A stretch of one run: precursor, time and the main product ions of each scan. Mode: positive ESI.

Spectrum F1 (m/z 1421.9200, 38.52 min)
1402.5796|11%
1398.1573|90%
1395.9294|93%
1394.5590|54%
1391.7979|92%
1389.0693|11%
1380.2003|18%
1377.5396|27%
1376.3090|100%
1374.4849|15%
1363.8115|19%
1363.0135|7%
1339.2090|11%
1290.7126|9%
1256.7239|7%
1254.2598|11%
1250.8911|9%
945.3549|9%

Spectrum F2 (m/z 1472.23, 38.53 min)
1448.2267|87%
1444.1886|100%
1443.2189|64%
1440.2201|12%
1437.6611|47%
1434.9232|49%
1426.8710|6%
1423.0494|7%
1419.1115|27%
1412.6198|29%
1409.9537|24%
1409.1000|7%
1384.6682|21%
1351.1287|9%
1232.7642|7%
1225.6997|22%
1082.8285|7%
755.0394|7%

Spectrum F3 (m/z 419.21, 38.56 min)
410.8078|7%
401.1566|12%
400.2000|5%
383.2173|4%
376.0396|4%
360.8623|4%
359.1256|6%
358.0674|4%
350.8386|4%
338.2396|4%
293.0014|44%
282.8662|14%
274.9760|97%
274.2834|22%
224.9099|6%
166.9645|5%
148.9957|100%
126.9758|50%

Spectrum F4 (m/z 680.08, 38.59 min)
663.3963|100%
662.4139|11%
661.3449|19%
643.7533|3%
642.6077|4%
622.8419|4%
620.8696|2%
620.0450|2%
610.7513|3%
607.4146|2%
594.8051|2%
582.8852|4%
544.8428|2%
542.8204|3%

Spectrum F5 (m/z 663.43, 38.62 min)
645.5112|3%
626.9507|2%
608.4497|20%
607.3541|100%
552.3795|9%
551.3199|46%
495.2574|5%

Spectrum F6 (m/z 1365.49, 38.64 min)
1347.4921|4%
1346.4324|10%
1341.3456|37%
1339.4478|5%
1338.8379|26%
1337.4098|9%
1336.6196|15%
1334.9534|100%
1333.0547|18%
1332.3354|20%
1331.2039|5%
1328.1919|6%
1323.2224|5%
1309.8965|20%
1306.5405|16%
1273.7708|18%
1189.1741|4%
817.4803|4%

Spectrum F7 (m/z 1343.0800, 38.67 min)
1326.0173|11%
1324.4573|8%
1323.4817|20%
1318.2798|99%
1317.1454|49%
1315.3015|37%
1313.9341|100%
1313.1506|67%
1306.6733|15%
1301.5076|29%
1293.4077|46%
1279.5509|21%
1250.1729|10%
1232.3789|8%
1204.7256|15%
663.4388|48%
607.4249|11%
551.0653|9%

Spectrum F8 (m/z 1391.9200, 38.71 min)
1373.9597|13%
1369.4905|48%
1367.8118|84%
1366.4636|46%
1364.7456|59%
1363.3899|52%
1362.0273|91%
1361.0369|66%
1357.9919|13%
1353.9203|20%
1347.0540|82%
1343.1465|39%
1342.2446|100%
1341.4646|35%
1337.8928|13%
1317.2871|12%
1237.1407|18%
924.4384|13%

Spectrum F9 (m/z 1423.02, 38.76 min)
1405.4731|38%
1398.8246|56%
1397.8080|80%
1395.3691|100%
1393.6709|41%
1392.1132|36%
1388.6542|80%
1385.5990|32%
1384.7646|23%
1379.9800|14%
1375.2900|29%
1364.5624|35%
1363.3440|14%
1358.7594|26%
1337.0065|33%
1333.9467|27%
1288.8201|14%
668.3351|21%

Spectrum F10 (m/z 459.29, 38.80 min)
441.2268|21%
440.2378|9%
415.2633|48%
403.2400|11%
397.3417|10%
371.2532|67%
353.2659|22%
327.1838|12%
309.2214|18%
283.1825|10%
265.1371|44%
223.0918|6%
221.0773|39%
219.0937|6%
177.0584|100%
174.9146|8%
132.9736|70%
131.0221|6%

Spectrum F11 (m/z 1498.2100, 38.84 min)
1481.1370|13%
1479.1068|15%
1478.4363|7%
1473.4445|49%
1472.1627|7%
1467.1014|60%
1465.7441|90%
1464.8156|43%
1462.6801|55%
1461.3888|6%
1459.9900|47%
1454.6134|100%
1448.6964|21%
1426.2977|7%
1409.5363|10%
1390.2773|45%
1267.9340|8%
822.9784|8%

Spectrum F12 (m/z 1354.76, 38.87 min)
1336.2822|12%
1335.2191|22%
1334.0232|22%
1332.2417|92%
1329.1479|33%
1328.2483|100%
1327.1501|53%
1326.4502|90%
1323.9880|29%
1321.8691|10%
1319.6948|17%
1308.1609|58%
1305.1451|9%
1291.8239|13%
1270.8074|17%
1220.1438|15%
1207.8535|30%
1196.7521|13%

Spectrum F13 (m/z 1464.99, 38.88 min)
1446.8578|8%
1445.8180|7%
1444.9312|10%
1444.2133|7%
1439.8906|70%
1439.0934|61%
1437.8174|26%
1435.6831|60%
1434.6167|100%
1433.5411|10%
1420.7855|24%
1415.7286|8%
1402.5011|6%
1399.4530|83%
1354.5242|11%
1291.8835|8%
1126.4438|8%
723.6951|7%

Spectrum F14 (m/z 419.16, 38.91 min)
410.7711|4%
401.2585|9%
381.9431|4%
373.1554|5%
361.2440|5%
360.3965|3%
359.2878|6%
358.3140|3%
351.9075|5%
338.0493|4%
321.3006|4%
293.1008|47%
282.8871|18%
274.9068|100%
274.2232|23%
167.0007|6%
148.9636|92%
126.9890|49%

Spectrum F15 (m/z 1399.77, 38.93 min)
1381.0201|18%
1377.9288|24%
1375.1206|80%
1372.3167|99%
1371.4055|45%
1368.2341|93%
1362.9160|13%
1362.2130|60%
1360.9608|67%
1358.2585|92%
1355.3707|100%
1344.7812|40%
1340.9613|50%
1333.6084|53%
1318.6002|16%
1134.6593|11%
924.7330|28%
429.0464|13%

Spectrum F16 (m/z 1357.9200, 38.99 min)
1343.8311|8%
1343.0757|12%
1341.7775|10%
1340.3691|17%
1339.1959|19%
1337.6250|7%
1332.5254|100%
1331.4043|13%
1327.7523|17%
1317.8102|11%
1316.7092|11%
1309.3640|79%
1282.6456|7%
1259.2157|9%
1211.8271|7%
1153.7969|6%
1052.3322|8%
933.4329|7%

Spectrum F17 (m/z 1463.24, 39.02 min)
1453.3414|8%
1447.2582|13%
1444.9365|9%
1443.7754|6%
1436.9445|55%
1434.9185|100%
1432.4216|43%
1426.7861|12%
1423.8232|8%
1403.8423|5%
1401.8481|88%
1400.3387|9%
1372.7229|53%
1370.5399|31%
1328.1956|6%
1170.3649|5%
1165.3278|8%
799.8087|10%

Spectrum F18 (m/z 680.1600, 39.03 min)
663.3983|100%
662.7530|13%
661.2924|11%
635.1948|2%
623.0833|4%
562.7343|2%
544.7154|3%

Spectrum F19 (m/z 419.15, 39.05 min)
401.1704|10%
400.3161|9%
383.0375|4%
360.9100|4%
359.1151|5%
358.1841|5%
331.1467|4%
321.1104|5%
319.2465|12%
300.9055|4%
293.1072|46%
282.8202|24%
282.0644|5%
275.0051|87%
189.2061|8%
166.9610|5%
148.9044|100%
126.8889|48%

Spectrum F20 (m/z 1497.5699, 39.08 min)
1485.1859|8%
1471.6594|48%
1470.2595|45%
1469.3529|37%
1466.6002|9%
1465.5175|78%
1464.3646|61%
1459.5475|12%
1457.2853|32%
1455.1224|56%
1452.6163|47%
1448.5901|12%
1444.5206|64%
1443.2454|25%
1367.8950|8%
1362.5726|100%
1357.5441|10%
1291.1166|20%

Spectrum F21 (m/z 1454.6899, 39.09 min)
1435.8466|12%
1432.3531|9%
1428.4006|49%
1421.2911|100%
1419.3557|45%
1417.4078|13%
1416.2159|40%
1411.9137|38%
1408.1910|9%
1403.9458|39%
1399.6560|26%
1397.5308|56%
1379.1223|32%
1368.4390|53%
1318.5225|10%
1261.1653|11%
1072.1162|8%
657.4188|12%

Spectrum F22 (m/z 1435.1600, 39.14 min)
1422.1700|5%
1410.5082|58%
1409.4291|29%
1407.4542|100%
1405.6737|15%
1404.9816|68%
1403.1224|4%
1401.1893|11%
1397.4990|12%
1396.5327|13%
1390.2672|22%
1386.5310|5%
1310.6277|4%
1287.0140|4%
1156.7222|7%
1137.3423|6%
756.6799|4%
619.4396|5%

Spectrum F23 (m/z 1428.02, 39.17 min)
1410.1398|22%
1409.0162|33%
1405.8726|100%
1401.6962|60%
1397.1417|80%
1396.0677|47%
1389.9159|40%
1385.6050|25%
1367.5386|31%
1366.5411|77%
1332.7097|47%
1324.7518|37%
1314.9481|27%
699.5548|27%
698.5887|34%
669.7607|32%
668.3563|33%
571.4152|25%

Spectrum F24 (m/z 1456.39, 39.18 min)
1438.5868|15%
1433.5011|9%
1432.3422|75%
1428.5592|32%
1427.0266|100%
1424.5773|8%
1419.8885|32%
1419.0940|36%
1410.7557|42%
1405.8723|9%
1402.0031|7%
1399.4713|12%
1393.6990|11%
1378.3003|19%
1359.9463|9%
1292.4038|10%
1099.4524|8%
538.3699|7%

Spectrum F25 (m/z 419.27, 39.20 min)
402.1794|5%
401.0545|14%
383.0938|5%
359.0186|10%
358.1781|5%
352.0234|6%
351.0710|6%
338.1226|5%
331.0198|6%
319.2064|4%
292.9842|44%
282.8015|15%
274.9384|99%
274.2248|17%
189.1543|5%
167.0024|8%
148.9171|100%
126.9714|46%

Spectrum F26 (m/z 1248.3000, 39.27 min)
1230.7913|31%
1229.1763|100%
1225.3542|52%
1221.9668|70%
1215.7632|25%
1212.8787|35%
1210.8577|46%
1202.5891|27%
1191.7498|38%
1179.7522|27%
1174.6763|35%
1145.8348|37%
1142.9894|28%
1133.6028|45%
1110.3982|37%
1063.5233|27%
937.4839|27%
856.3790|33%

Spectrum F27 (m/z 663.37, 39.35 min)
608.3853|13%
607.3798|100%
552.4256|5%
551.2949|43%
495.2507|4%

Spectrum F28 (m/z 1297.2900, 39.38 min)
1281.1084|11%
1278.9333|10%
1277.0631|7%
1275.0234|27%
1271.8306|20%
1270.6385|33%
1268.3816|7%
1267.0417|29%
1265.6355|100%
1263.4149|6%
1262.3276|13%
1237.9772|6%
1167.7013|11%
1106.4065|6%
1080.6541|6%
996.8643|14%
947.2587|6%
867.3661|9%

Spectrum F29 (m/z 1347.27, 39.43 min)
1329.6552|7%
1327.7865|9%
1326.3494|20%
1322.8527|51%
1321.3442|100%
1316.1427|13%
1314.7966|18%
1311.6029|7%
1310.2583|29%
1306.3263|14%
1302.3259|9%
1284.7411|14%
1280.7083|14%
1276.3348|7%
1168.5508|7%
1082.3584|8%
921.4825|7%
705.7410|7%

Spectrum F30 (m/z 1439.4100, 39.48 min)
1420.1079|7%
1418.9044|7%
1413.0054|74%
1411.9872|57%
1411.0509|37%
1408.2877|32%
1406.2590|8%
1402.1001|8%
1400.5109|11%
1394.0637|6%
1393.3964|19%
1383.0955|7%
1379.3077|100%
1375.9326|6%
1373.7812|7%
1346.2876|8%
1345.6796|6%
1312.5354|19%

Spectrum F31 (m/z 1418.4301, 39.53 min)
1399.6823|6%
1399.0487|3%
1393.5892|100%
1391.9501|25%
1390.6412|15%
1389.4022|35%
1388.4113|3%
1381.8501|18%
1378.8981|8%
1367.4353|7%
1357.3094|6%
1350.6851|12%
1346.3964|14%
1308.3403|4%
1275.1356|3%
1223.8877|6%
1047.6477|3%
571.2174|4%

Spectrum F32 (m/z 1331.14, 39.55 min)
1311.6892|37%
1305.1096|63%
1303.2322|96%
1302.2418|100%
1300.8143|57%
1294.7737|46%
1287.9958|92%
1286.8501|46%
1285.6228|84%
1283.5593|17%
1273.5812|11%
1268.7687|12%
1266.1150|14%
1221.5547|14%
1215.7445|20%
1115.6205|65%
971.5863|14%
573.0852|16%

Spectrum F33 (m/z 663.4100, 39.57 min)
608.3981|18%
607.3574|100%
552.3951|8%
551.2944|47%
495.3062|4%

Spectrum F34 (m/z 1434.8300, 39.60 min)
1415.2308|4%
1408.9130|28%
1407.7277|85%
1405.7306|100%
1404.7468|24%
1401.2991|27%
1398.5679|6%
1395.2020|26%
1373.9011|4%
1352.7600|3%
1335.2559|4%
1331.7433|5%
1318.1399|3%
1286.6353|5%
1278.5311|3%
1264.6345|13%
1255.3245|10%
1205.4196|3%

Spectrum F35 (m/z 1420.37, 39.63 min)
1403.2573|15%
1395.1636|100%
1393.4208|2%
1391.8677|21%
1388.3329|3%
1386.7915|30%
1383.9839|5%
1379.6993|19%
1372.7229|7%
1369.8018|4%
1349.3997|3%
1345.9509|19%
1332.9478|2%
1320.5383|3%
1281.2028|2%
1146.3438|4%
999.4067|2%

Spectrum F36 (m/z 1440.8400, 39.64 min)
1423.0862|37%
1419.7322|13%
1418.6870|19%
1415.0466|76%
1414.2136|82%
1412.3119|52%
1403.3115|15%
1394.9802|100%
1392.3280|89%
1383.2671|63%
1371.1576|34%
1356.9407|13%
1354.2985|60%
1340.5460|19%
1315.2542|14%
1278.2729|39%
1005.8112|16%
561.6494|20%

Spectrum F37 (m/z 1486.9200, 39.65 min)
1467.5906|7%
1456.8999|74%
1454.7699|72%
1452.2484|15%
1450.7262|23%
1449.7101|10%
1449.0525|8%
1445.7921|100%
1441.7178|9%
1435.5779|11%
1420.9017|54%
1420.0770|14%
1418.6930|9%
1410.7880|72%
1382.3513|36%
1381.0052|22%
1365.1877|8%
1089.1134|10%

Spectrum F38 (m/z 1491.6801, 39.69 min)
1474.2147|8%
1470.0514|5%
1465.4893|37%
1463.1039|17%
1462.0824|42%
1460.6646|80%
1458.9504|100%
1452.2251|30%
1447.8381|35%
1429.2106|7%
1412.1925|30%
1389.0854|4%
1330.3264|10%
1287.3645|5%
1193.1233|5%
1099.1675|5%
978.3455|5%
884.1218|5%

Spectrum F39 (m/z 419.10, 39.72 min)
401.2305|9%
400.2512|8%
387.0847|7%
360.9382|5%
359.0732|8%
350.8636|10%
338.1994|6%
331.0998|6%
323.2343|19%
293.0906|52%
282.8896|26%
281.9279|5%
274.9867|94%
274.2715|20%
224.8889|6%
166.9547|8%
149.0218|100%
126.9863|45%

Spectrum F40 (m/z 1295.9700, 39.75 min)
1278.1331|11%
1274.1510|10%
1272.0852|49%
1269.1031|30%
1268.0660|24%
1265.4645|34%
1260.3982|9%
1256.7876|45%
1252.3987|100%
1248.5004|13%
1232.4218|12%
1225.3743|11%
1207.1053|14%
1169.8044|11%
1168.7993|8%
1122.3207|17%
1077.6763|11%
706.5302|8%

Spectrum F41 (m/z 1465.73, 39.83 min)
1446.9498|26%
1445.6571|12%
1441.7548|48%
1439.8746|54%
1432.9403|41%
1431.1876|11%
1428.7390|100%
1426.4061|88%
1418.9485|21%
1415.6331|11%
1414.3102|11%
1407.7709|9%
1398.1466|13%
1395.4963|47%
1387.8416|11%
1308.4785|10%
1244.3522|10%
688.4142|11%

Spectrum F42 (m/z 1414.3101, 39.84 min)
1391.6931|36%
1388.5033|38%
1387.4951|91%
1386.6456|63%
1385.3898|12%
1384.4821|85%
1380.3058|100%
1377.8505|13%
1376.2303|31%
1371.0454|15%
1367.7468|16%
1363.6801|12%
1358.7306|15%
1355.9758|15%
1354.5562|23%
1334.0394|14%
1285.9136|9%
945.3403|15%

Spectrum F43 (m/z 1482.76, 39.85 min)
1467.1265|12%
1452.5068|42%
1450.7650|45%
1445.3898|11%
1440.8358|19%
1437.5526|50%
1433.9309|12%
1416.8879|39%
1405.1364|54%
1393.1094|31%
1390.5135|53%
1374.8894|87%
1364.3604|100%
1218.7275|35%
1192.5110|11%
1143.1943|11%
739.5923|13%
673.4648|13%

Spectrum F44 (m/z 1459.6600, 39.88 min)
1440.5458|13%
1435.3291|25%
1433.1853|28%
1431.8820|100%
1431.0612|28%
1428.3947|4%
1423.7573|6%
1417.1656|34%
1414.8995|11%
1412.6345|4%
1409.7782|36%
1400.4026|4%
1386.2754|23%
1375.2312|5%
1236.5518|9%
1211.5820|8%
1186.0948|12%
628.5115|5%

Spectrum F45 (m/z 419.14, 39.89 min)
401.1682|13%
383.1948|6%
360.8359|6%
358.9543|6%
351.9358|10%
350.8189|12%
338.2095|8%
334.6599|6%
331.1530|7%
323.1973|18%
293.1688|49%
282.8216|37%
281.9535|10%
274.8561|99%
274.0883|20%
167.0224|10%
148.9448|100%
127.0806|33%

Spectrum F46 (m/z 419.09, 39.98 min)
401.1709|9%
400.0833|5%
383.1024|5%
361.1154|8%
358.2475|5%
351.9191|9%
350.8034|14%
323.1452|22%
292.9686|38%
290.9084|6%
282.8205|39%
281.9333|8%
274.9709|86%
274.2045|15%
224.8701|7%
167.0045|6%
149.0246|100%
126.8903|39%

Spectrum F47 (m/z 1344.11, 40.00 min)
1327.4700|10%
1326.5533|6%
1325.5433|21%
1322.8160|31%
1320.1863|44%
1317.0060|100%
1310.3093|8%
1297.7660|11%
1294.6313|12%
1283.3563|7%
1276.7972|8%
1235.3218|13%
1230.1205|6%
1190.7446|7%
1114.4954|8%
663.3502|38%
607.4484|14%
495.2003|9%

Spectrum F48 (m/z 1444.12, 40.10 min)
1426.2491|7%
1424.5414|6%
1418.7241|68%
1417.6558|8%
1416.9501|100%
1410.6442|42%
1407.0220|9%
1395.5787|10%
1380.5229|30%
1356.8221|31%
1347.4846|6%
1314.6724|6%
1299.5145|14%
1249.0625|6%
1237.3739|7%
1225.4905|18%
1155.2614|10%
859.6893|7%

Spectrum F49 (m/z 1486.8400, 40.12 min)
1461.6388|64%
1460.0992|39%
1459.3685|100%
1456.9379|6%
1456.1997|11%
1454.2740|11%
1453.2817|15%
1450.3102|15%
1449.2729|12%
1446.8077|22%
1441.8507|12%
1436.4083|21%
1423.5394|10%
1416.2731|21%
1408.9022|8%
1333.8298|15%
1330.0756|16%
1321.3762|12%

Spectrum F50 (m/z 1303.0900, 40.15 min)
1285.5782|47%
1283.6187|11%
1281.8386|100%
1277.2395|59%
1276.1412|22%
1274.7563|33%
1270.4719|12%
1269.6335|17%
1266.2550|21%
1254.9797|39%
1251.0725|14%
1228.0212|13%
1218.3724|38%
1210.7249|24%
1206.8386|17%
1186.6042|12%
1184.3936|11%
1165.3306|21%

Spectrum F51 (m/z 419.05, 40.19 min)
401.0879|11%
360.9403|8%
359.1395|8%
351.8148|11%
350.8945|23%
349.9070|8%
338.2693|8%
331.1617|8%
323.2067|13%
300.8871|11%
293.0843|43%
282.8071|45%
281.8993|9%
274.8611|100%
274.1578|17%
224.8883|8%
148.9747|99%
127.0149|51%

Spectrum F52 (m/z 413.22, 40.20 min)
404.3825|3%
395.3499|5%
394.2317|2%
374.9599|2%
354.8705|4%
353.8343|3%
352.8509|4%
344.7639|11%
302.2397|16%
301.1280|100%
276.8920|4%
216.9293|6%
189.0187|15%
170.8907|8%

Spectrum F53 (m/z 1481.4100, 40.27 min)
1464.6115|6%
1462.2262|13%
1461.4215|5%
1457.6886|10%
1457.0391|100%
1456.0011|17%
1454.2455|33%
1452.7301|6%
1451.1675|33%
1450.1696|44%
1442.9911|45%
1439.7698|26%
1438.3754|6%
1428.3811|27%
1421.6278|10%
1417.2448|27%
1412.5365|5%
1373.0906|21%

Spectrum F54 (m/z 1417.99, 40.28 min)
1400.3719|5%
1397.4725|13%
1393.3774|100%
1392.4227|11%
1391.4136|57%
1388.3170|13%
1385.5731|22%
1383.0325|38%
1380.7329|65%
1370.7119|5%
1359.6342|6%
1354.1787|13%
1335.3650|7%
1328.2024|26%
1309.8127|5%
1252.5974|5%
1187.0951|29%
1157.8868|13%

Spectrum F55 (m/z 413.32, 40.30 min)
395.1734|4%
394.3076|2%
377.0034|2%
354.9118|4%
352.9663|5%
344.7588|11%
302.1337|14%
301.1512|100%
276.7538|4%
218.9190|3%
216.9271|5%
188.9634|9%
170.9267|7%

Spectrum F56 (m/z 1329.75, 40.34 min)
1305.5222|59%
1304.7161|39%
1302.2349|12%
1301.1826|17%
1299.3965|14%
1297.9675|100%
1296.5864|18%
1289.3485|31%
1288.2640|14%
1284.0325|48%
1275.8395|12%
1274.7821|12%
1252.8573|11%
1238.6023|44%
1214.6852|13%
1023.0089|11%
1008.1052|29%
789.2573|15%

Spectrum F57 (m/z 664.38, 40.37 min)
608.3353|100%
607.4527|16%
552.3179|39%
551.3226|9%
496.3929|3%

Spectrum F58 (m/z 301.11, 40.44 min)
189.9138|18%
188.8804|100%
172.1519|2%
170.9585|86%

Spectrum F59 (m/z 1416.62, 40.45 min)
1391.2672|39%
1390.1165|100%
1379.6272|11%
1372.3334|7%
1369.8324|10%
1356.0887|6%
1355.0098|14%
1354.3469|14%
1348.5710|8%
1347.6776|21%
1346.4470|6%
1340.1104|12%
1312.9124|8%
1309.0278|7%
1306.7864|6%
1281.2356|6%
1244.8528|9%
1187.9304|8%

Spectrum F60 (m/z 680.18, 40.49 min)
663.4280|100%
662.7779|19%
661.3851|13%
623.4756|3%
622.6503|5%
620.6944|4%
612.8426|7%
611.9323|5%
610.7206|9%
564.6992|3%
562.7790|2%
552.7894|5%
544.7730|4%
543.7010|4%
542.7601|12%

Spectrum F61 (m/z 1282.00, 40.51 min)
1264.7258|36%
1259.5989|62%
1255.0726|100%
1254.1733|26%
1251.7533|24%
1246.1168|25%
1245.1370|19%
1243.8123|21%
1241.5138|38%
1235.8164|19%
1223.1981|19%
1211.9644|15%
1197.5961|20%
1184.6436|22%
1026.2078|16%
909.0800|17%
857.6111|14%
653.2773|14%

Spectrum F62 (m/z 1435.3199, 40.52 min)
1425.8116|11%
1418.8195|6%
1411.0940|10%
1410.3771|7%
1408.5198|100%
1399.1383|6%
1387.7283|36%
1384.5155|60%
1381.7126|9%
1373.8964|19%
1372.6187|9%
1366.3037|43%
1364.9895|11%
1340.3361|14%
1335.2833|6%
1301.5897|10%
1297.7666|12%
1153.0154|6%

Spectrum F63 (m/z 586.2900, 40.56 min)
569.3365|5%
568.1827|100%
518.7326|3%
516.8461|3%
468.7318|2%
467.2534|7%
460.8921|2%
458.8052|3%
388.3323|2%
387.3271|59%
386.3236|24%
385.2938|4%
313.3183|6%
295.2693|5%
195.0559|5%

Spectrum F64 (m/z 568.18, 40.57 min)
550.5433|17%
549.8452|11%
522.4918|15%
508.6674|8%
467.4255|100%
466.5063|34%
437.3329|9%
387.4583|7%
314.2615|8%
313.2010|96%
309.0704|6%
295.2835|38%
289.1677|5%
269.3259|5%
253.1401|11%
229.1193|8%
225.2274|5%
157.1353|8%

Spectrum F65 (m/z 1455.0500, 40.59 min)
1435.8778|10%
1435.2389|9%
1429.5265|19%
1427.3501|41%
1420.9250|29%
1418.7169|8%
1415.5341|18%
1401.9415|29%
1399.9489|8%
1389.4958|14%
1386.7563|7%
1385.8300|100%
1380.1675|7%
1357.7335|22%
1319.1672|14%
1316.8748|7%
1258.3713|8%
1155.5034|7%

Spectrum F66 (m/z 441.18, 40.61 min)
424.1955|3%
423.1008|7%
413.3593|17%
412.2737|100%
404.9229|5%
399.1861|6%
398.1774|47%
385.2823|3%
384.1605|10%
383.2995|3%
380.6977|3%
372.9551|5%
372.2428|6%
371.1899|17%
369.3012|12%
355.0745|3%
316.2578|3%
315.2020|25%

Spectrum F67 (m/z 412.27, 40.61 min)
386.2571|8%
385.2080|40%
384.2626|8%
383.2596|51%
372.3915|2%
371.1834|7%
370.2017|18%
369.2112|100%
342.0768|6%
340.0944|6%
219.0845|6%
217.0910|3%
208.1309|4%
205.1423|5%
181.2339|3%
178.0831|2%
167.1048|3%

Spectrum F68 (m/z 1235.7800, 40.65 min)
1227.3271|26%
1217.7159|25%
1216.4966|31%
1213.5837|55%
1211.4899|53%
1208.5736|100%
1199.7692|24%
1197.6018|43%
1189.5873|38%
1188.4094|38%
1178.1355|30%
1167.0193|28%
1136.0315|25%
1132.3229|22%
1108.5447|25%
1098.4553|42%
1045.2095|30%
980.5588|22%

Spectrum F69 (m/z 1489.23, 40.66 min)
1468.2561|7%
1466.0143|20%
1465.3419|10%
1463.6569|82%
1461.8021|51%
1458.3542|11%
1457.4545|43%
1453.0629|63%
1440.6592|11%
1431.7469|17%
1422.4303|8%
1419.5303|9%
1417.2365|27%
1414.0973|53%
1389.4257|100%
1387.6465|12%
1232.3680|11%
1219.1892|61%

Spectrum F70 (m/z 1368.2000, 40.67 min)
1350.0347|15%
1349.1665|18%
1348.1785|26%
1342.4354|86%
1341.2195|74%
1337.8948|70%
1337.2769|100%
1335.8044|30%
1334.2500|82%
1331.6802|17%
1329.8014|17%
1326.1917|80%
1310.2621|29%
1297.8892|18%
1284.5884|14%
1252.9712|19%
1169.3816|25%
1107.8174|18%

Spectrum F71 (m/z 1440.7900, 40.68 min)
1432.3649|15%
1423.4718|19%
1421.0562|45%
1418.0522|99%
1415.4797|100%
1414.6195|24%
1410.0685|19%
1406.0018|67%
1398.9111|17%
1390.2330|53%
1376.6569|16%
1375.9727|14%
1371.5712|18%
1364.4167|14%
1339.3334|15%
1323.3000|16%
1320.3586|58%
1027.5542|18%

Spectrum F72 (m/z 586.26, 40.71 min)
569.2763|3%
568.2728|100%
567.2631|10%
539.3428|3%
518.8546|4%
516.7281|7%
468.6570|3%
467.2495|8%
458.8501|3%
450.8849|4%
449.8337|3%
448.8644|4%
387.3469|62%
386.3497|20%
385.2950|6%
313.3582|5%
295.3329|3%
195.0868|4%

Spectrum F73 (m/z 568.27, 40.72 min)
550.1363|11%
540.4852|6%
525.2884|6%
522.3190|5%
516.4236|4%
498.8625|4%
467.3011|97%
414.1487|7%
371.3778|5%
346.2318|4%
313.2000|100%
295.2354|46%
271.2567|7%
256.1418|11%
229.2349|11%
225.2039|11%
224.2530|4%
183.1202|4%

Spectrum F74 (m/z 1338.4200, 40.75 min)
1320.3485|14%
1315.3744|44%
1313.8185|100%
1309.5387|37%
1308.2134|91%
1304.5057|17%
1302.1223|19%
1292.0988|12%
1288.1117|20%
1269.4524|14%
1268.2793|16%
1262.5255|15%
1257.6514|13%
1241.5383|14%
1227.8984|27%
1200.4148|13%
1138.2772|11%
686.3467|27%

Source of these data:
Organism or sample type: Pelagomonas sp.
MS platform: LTQ XL
Study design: Total lipid extracts of five marine eukaryotic phytoplankton cultures were profiled by intact polar lipid mass spectrometry in positive mode. The design compares lipid profiles across different phytoplankton species, with one Pelagomonas culture grown without iron.
Preparation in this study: Total lipid extracts of phytoplankton cultures analysed by LC-MS on an LTQ XL in positive ion mode.
Sample: medium: iron-free medium; strain: CCMP1756; method: LTQ XL, positive mode; extract: total lipid extract
Project: Eukaryotic marine phytoplankton cultures total lipid extracts positive mode
Keywords: intact polar lipids, eukaryotic marine phytoplankton, phytoplankton cultures, lipids
